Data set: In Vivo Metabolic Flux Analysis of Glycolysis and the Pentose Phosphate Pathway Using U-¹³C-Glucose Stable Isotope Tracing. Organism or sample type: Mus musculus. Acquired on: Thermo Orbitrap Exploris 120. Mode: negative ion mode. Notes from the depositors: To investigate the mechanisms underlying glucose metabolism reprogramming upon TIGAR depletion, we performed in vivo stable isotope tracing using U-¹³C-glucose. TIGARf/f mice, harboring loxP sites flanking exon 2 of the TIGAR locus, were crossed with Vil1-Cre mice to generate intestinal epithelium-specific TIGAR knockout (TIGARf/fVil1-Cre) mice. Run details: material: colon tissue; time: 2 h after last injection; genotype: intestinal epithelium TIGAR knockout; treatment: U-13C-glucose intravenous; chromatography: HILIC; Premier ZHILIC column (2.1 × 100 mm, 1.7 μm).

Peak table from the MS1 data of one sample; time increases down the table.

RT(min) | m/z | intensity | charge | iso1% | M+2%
0.02 | 160.9357 | 5.1e5 | - | - | -
0.02 | 117.9286 | 1.6e6 | - | - | -
0.02 | 159.9391 | 3.8e5 | - | - | -
0.05 | 159.9392 | 3.8e5 | - | - | -
0.06 | 160.9360 | 4.8e5 | - | - | -
0.06 | 172.9579 | 2.3e5 | - | - | -
0.07 | 117.9287 | 1.6e6 | - | - | -
0.08 | 134.0472 | 2.3e5 | - | - | -
0.09 | 158.9391 | 1.8e6 | - | - | -
0.10 | 117.9287 | 1.5e6 | - | - | -
0.10 | 161.9136 | 4.7e5 | - | - | -
0.10 | 112.0517 | 5.2e5 | - | - | -
0.11 | 114.9341 | 7.3e5 | - | - | -
0.11 | 136.8917 | 7.1e5 | - | - | -
0.12 | 168.9894 | 1.2e6 | - | - | -
0.12 | 160.9361 | 3.8e5 | - | - | -
0.13 | 112.0517 | 5.6e5 | - | - | -
0.13 | 117.9287 | 1.5e6 | - | - | -
0.13 | 168.9894 | 1.1e6 | - | - | -
0.14 | 160.9360 | 4.5e5 | - | - | -
0.14 | 118.9269 | 3.7e5 | - | - | -
0.15 | 136.8917 | 6.6e5 | - | - | -
0.15 | 158.9391 | 1.9e6 | - | - | -
0.15 | 161.9136 | 4.1e5 | - | - | -
0.15 | 157.1234 | 2.9e5 | - | - | -
0.15 | 99.9259 | 2.8e5 | - | - | -
0.18 | 160.9355 | 5.2e5 | - | - | -
0.19 | 117.9287 | 1.5e6 | - | - | -
0.19 | 136.8917 | 7.0e5 | - | - | -
0.19 | 159.9392 | 3.7e5 | - | - | -
0.21 | 136.8917 | 6.4e5 | - | - | -
0.21 | 160.9361 | 4.2e5 | - | - | -
0.22 | 154.9474 | 3.3e5 | - | - | -
0.22 | 99.9259 | 2.6e5 | - | - | -
0.22 | 168.9894 | 1.1e6 | - | - | -
0.23 | 161.9136 | 4.0e5 | - | - | -
0.24 | 160.9355 | 4.9e5 | - | - | -
0.24 | 118.9269 | 4.0e5 | - | - | -
0.26 | 134.8947 | 1.8e6 | - | - | -
0.29 | 160.9355 | 4.9e5 | - | - | -
0.30 | 157.1234 | 2.9e5 | - | - | -
0.31 | 172.9579 | 2.5e5 | - | - | -
0.33 | 160.9355 | 6.1e5 | - | - | -
0.33 | 159.9392 | 4.3e5 | - | - | -
0.33 | 161.9137 | 4.1e5 | - | - | -
0.33 | 655.4215 | 1.1e6 | 1 | 38 | 12
0.33 | 915.5991 | 8.2e5 | 1 | 63 | 23
0.33 | 703.5522 | 4.3e5 | 1 | 49 | -
0.33 | 157.1234 | 3.7e5 | - | - | -
0.33 | 773.5879 | 3.5e5 | 1 | 66 | -
0.33 | 701.5367 | 2.4e5 | 1 | 43 | -
0.34 | 407.2955 | 1.4e6 | 1 | 28 | -
0.34 | 661.4392 | 1.2e6 | 1 | 44 | 11
0.34 | 236.9713 | 1.2e6 | - | - | -
0.34 | 114.9341 | 7.8e5 | - | - | -
0.34 | 659.1661 | 7.2e5 | 1 | 25 | -
0.34 | 409.3111 | 5.2e5 | 1 | 31 | -
0.34 | 585.3289 | 4.8e5 | 1 | 41 | -
0.34 | 723.1784 | 4.3e5 | 1 | 34 | -
0.34 | 787.1909 | 4.1e5 | - | - | -
0.34 | 675.5203 | 3.7e5 | 1 | 54 | -
0.34 | 531.1412 | 3.1e5 | - | - | -
0.34 | 443.2474 | 1.9e6 | 1 | 26 | 10
0.34 | 217.8539 | 1.6e6 | - | - | -
0.34 | 595.1537 | 6.2e5 | - | - | -
0.34 | 218.8519 | 3.9e5 | - | - | -
0.34 | 201.0255 | 3.8e5 | - | - | -
0.34 | 191.9838 | 3.7e5 | - | - | -
0.34 | 165.0409 | 3.2e5 | - | - | -
0.34 | 723.4971 | 3.1e5 | - | - | -
0.34 | 407.2475 | 3.1e5 | - | - | -
0.34 | 280.0476 | 3.1e5 | - | - | -
0.34 | 293.1753 | 2.7e5 | - | - | -
0.34 | 117.9287 | 2.0e6 | - | - | -
0.34 | 301.1662 | 1.5e6 | - | - | -
0.34 | 413.2909 | 1.3e6 | - | - | -
0.34 | 461.2909 | 1.1e6 | - | - | -
0.34 | 534.2626 | 5.1e5 | - | - | -
0.34 | 723.5938 | 5.0e5 | 1 | 50 | -
0.34 | 91.0221 | 4.9e5 | - | - | -
0.34 | 118.9269 | 4.7e5 | - | - | -
0.34 | 463.3058 | 4.2e5 | - | - | -
0.34 | 441.3222 | 4.1e5 | - | - | -
0.34 | 99.9257 | 3.8e5 | - | - | -
0.34 | 479.2105 | 3.8e5 | - | - | -
0.34 | 389.2910 | 3.8e5 | - | - | -
0.34 | 96.1676 | 3.6e5 | - | - | -
0.34 | 417.3223 | 3.6e5 | - | - | -
0.34 | 343.1702 | 2.5e5 | - | - | -
0.34 | 571.2133 | 2.4e5 | - | - | -
0.35 | 917.4276 | 1.6e6 | 1 | 52 | -
0.35 | 434.2661 | 1.4e6 | 1 | 22 | -
0.35 | 943.4429 | 1.3e6 | 1 | 64 | -
0.35 | 848.5344 | 1.3e6 | 1 | 64 | -
0.35 | 869.5333 | 1.3e6 | - | - | -
0.35 | 941.4271 | 1.1e6 | 1 | 68 | -
0.35 | 277.1660 | 1.0e6 | - | - | -
0.35 | 919.4441 | 9.9e5 | 1 | 55 | -
0.35 | 349.0227 | 7.6e5 | - | - | -
0.35 | 321.0280 | 5.3e5 | - | - | -
0.35 | 969.4565 | 4.8e5 | 1 | 58 | -
0.35 | 895.4436 | 4.6e5 | - | - | -
0.35 | 846.5371 | 4.1e5 | 1 | 40 | -
0.35 | 477.1949 | 4.1e5 | - | - | -
0.35 | 871.5481 | 3.5e5 | - | - | -
0.35 | 894.4311 | 3.1e5 | - | - | -
0.35 | 285.2225 | 3.1e5 | - | - | -
0.35 | 485.2824 | 2.6e5 | - | - | -
0.35 | 136.8917 | 1.7e6 | - | - | -
0.35 | 337.3113 | 1.5e6 | 1 | 31 | -
0.35 | 365.3424 | 8.9e5 | - | - | -
0.35 | 706.5166 | 8.9e5 | 1 | 51 | -
0.35 | 479.2837 | 6.3e5 | - | - | -
0.35 | 204.1241 | 3.2e5 | - | - | -
0.35 | 515.3378 | 3.0e5 | - | - | -
0.36 | 250.1449 | 1.9e6 | 1 | 15 | -
0.36 | 233.1547 | 1.4e6 | - | - | -
0.36 | 180.0316 | 1.4e6 | - | - | -
0.36 | 198.0308 | 6.2e5 | - | - | -
0.36 | 475.2619 | 5.9e5 | - | - | -
0.36 | 481.2994 | 4.6e5 | - | - | -
0.36 | 89.0244 | 4.5e5 | - | - | -
0.36 | 868.5214 | 1.9e6 | - | - | -
0.36 | 868.6069 | 1.3e6 | - | - | -
0.36 | 680.5010 | 1.2e6 | 1 | 53 | -
0.36 | 361.3112 | 1.0e6 | - | - | -
0.36 | 297.2800 | 9.4e5 | - | - | -
0.36 | 870.5368 | 8.0e5 | - | - | -
0.36 | 363.3268 | 7.6e5 | - | - | -
0.36 | 134.0473 | 4.3e5 | - | - | -
0.37 | 293.1794 | 2.1e6 | 1 | 24 | -
0.37 | 793.5025 | 1.7e6 | - | - | -
0.37 | 795.5180 | 1.5e6 | 1 | 46 | -
0.37 | 794.5060 | 1.4e6 | - | - | -
0.37 | 769.5025 | 1.4e6 | 1 | 70 | -
0.37 | 864.5758 | 1.3e6 | 1 | 57 | -
0.37 | 387.2519 | 8.3e5 | - | - | -
0.37 | 797.5327 | 5.5e5 | - | - | -
0.37 | 678.4846 | 5.1e5 | - | - | -
0.37 | 791.4868 | 4.8e5 | - | - | -
0.37 | 229.1962 | 1.7e6 | - | - | -
0.37 | 405.1738 | 1.7e6 | - | - | -
0.37 | 293.2486 | 1.7e6 | - | - | -
0.37 | 319.2645 | 1.6e6 | - | - | -
0.37 | 239.0597 | 1.4e6 | - | - | -
0.37 | 867.5936 | 9.6e5 | - | - | -
0.37 | 76.3125 | 8.3e5 | - | - | -
0.37 | 70.3125 | 8.1e5 | - | - | -
0.37 | 656.5007 | 8.0e5 | - | - | -
0.37 | 114.9493 | 5.4e5 | - | - | -
0.37 | 224.0280 | 5.2e5 | - | - | -
0.38 | 203.0822 | 2.1e6 | - | - | -
0.38 | 155.0270 | 2.0e6 | - | - | -
0.38 | 403.1581 | 2.0e6 | - | - | -
0.38 | 771.5180 | 1.6e6 | - | - | -
0.38 | 772.5271 | 1.3e6 | 1 | 59 | -
0.38 | 750.5278 | 1.1e6 | - | - | -
0.38 | 745.5022 | 1.1e6 | - | - | -
0.38 | 381.3375 | 9.2e5 | - | - | -
0.38 | 869.6100 | 8.2e5 | - | - | -
0.38 | 341.2698 | 8.1e5 | - | - | -
0.38 | 157.0239 | 8.1e5 | - | - | -
0.38 | 73.0295 | 6.9e5 | - | - | -
0.38 | 702.4846 | 6.8e5 | - | - | -
0.38 | 75.8086 | 6.5e5 | - | - | -
0.38 | 431.1894 | 9.7e5 | - | - | -
0.38 | 317.2485 | 9.6e5 | - | - | -
0.38 | 543.3203 | 8.3e5 | - | - | -
0.38 | 606.7617 | 7.5e5 | - | - | -
0.38 | 249.1496 | 1.8e6 | - | - | -
0.38 | 184.9843 | 1.7e6 | - | - | -
0.38 | 814.5600 | 1.7e6 | - | - | -
0.38 | 866.5909 | 1.4e6 | - | - | -
0.38 | 838.5595 | 1.2e6 | - | - | -
0.38 | 429.1736 | 9.5e5 | - | - | -
0.38 | 291.2329 | 9.3e5 | - | - | -
0.38 | 286.2619 | 7.0e5 | - | - | -
0.38 | 359.2373 | 6.6e5 | - | - | -
0.38 | 70.3119 | 4.3e5 | - | - | -
0.39 | 433.2724 | 1.3e6 | - | - | -
0.39 | 191.1805 | 1.2e6 | - | - | -
0.39 | 381.1738 | 1.2e6 | - | - | -
0.39 | 766.5382 | 1.1e6 | - | - | -
0.39 | 764.5232 | 8.0e5 | - | - | -
0.39 | 428.1609 | 7.6e5 | - | - | -
0.39 | 205.1961 | 6.2e5 | - | - | -
0.39 | 390.2683 | 1.8e6 | - | - | -
0.39 | 788.5444 | 1.1e6 | - | - | -
0.39 | 791.5636 | 1.0e6 | - | - | -
0.39 | 556.2680 | 9.2e5 | - | - | -
0.39 | 296.2676 | 6.0e5 | - | - | -
0.40 | 818.5916 | 1.8e6 | 1 | 44 | -
0.40 | 260.2465 | 1.1e6 | - | - | -
0.40 | 347.2591 | 1.0e6 | - | - | -
0.40 | 434.2368 | 8.3e5 | - | - | -
0.40 | 738.5072 | 8.1e5 | - | - | -
0.40 | 437.2675 | 4.6e5 | - | - | -
0.40 | 388.2526 | 1.9e6 | 1 | 30 | -
0.40 | 451.2831 | 1.5e6 | - | - | -
0.40 | 299.2018 | 1.2e6 | - | - | -
